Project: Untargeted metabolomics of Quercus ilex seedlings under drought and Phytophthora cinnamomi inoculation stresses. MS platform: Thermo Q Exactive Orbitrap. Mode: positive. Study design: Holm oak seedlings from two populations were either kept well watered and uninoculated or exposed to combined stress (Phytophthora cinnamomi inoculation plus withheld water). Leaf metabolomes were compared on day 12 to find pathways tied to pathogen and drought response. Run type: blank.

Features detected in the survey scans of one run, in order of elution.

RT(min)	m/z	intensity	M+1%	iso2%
11.37	492.4034	2.8e5	-	-
11.37	272.1852	2.6e5	-	-
11.37	249.1840	2.5e5	-	-
11.38	231.0472	2.9e5	-	-
11.38	200.9735	2.7e5	-	-
11.38	205.0680	2.4e5	-	-
11.39	87.0289	2.6e5	-	-
11.39	251.1615	2.4e5	-	-
11.39	433.3305	4.3e5	-	-
11.39	167.0653	2.4e5	-	-
11.40	409.3282	4.5e5	-	-
11.40	385.2917	3.1e5	-	-
11.40	101.0595	2.9e5	-	-
11.40	150.0178	2.7e5	-	-
11.40	241.0677	2.6e5	-	-
11.40	191.0312	2.5e5	-	-
11.41	201.0998	6.8e5	-	-
11.41	212.1002	2.9e5	-	-
11.41	124.9373	2.7e5	-	-
11.41	167.0676	2.3e5	-	-
11.41	149.0062	1.4e6	-	-
11.41	130.9650	4.8e5	-	-
11.41	479.2607	2.9e5	-	-
11.42	476.9062	2.8e5	-	-
11.42	140.9615	2.6e5	-	-
11.42	314.8850	2.5e5	-	-
11.42	186.9117	2.5e5	-	-
11.42	129.9593	2.8e5	-	-
11.42	165.0883	2.7e5	-	-
11.42	269.1721	2.1e5	-	-
11.43	152.0457	2.9e5	-	-
11.43	223.1665	2.7e5	-	-
11.43	271.1512	2.7e5	-	-
11.43	139.0633	3.3e5	-	-
11.43	471.2864	3.2e5	-	-
11.43	262.9156	2.6e5	-	-
11.43	265.1772	2.2e5	-	-
11.43	76.0755	2.2e5	-	-
11.44	387.0564	2.8e5	-	-
11.44	523.5998	2.8e5	-	-
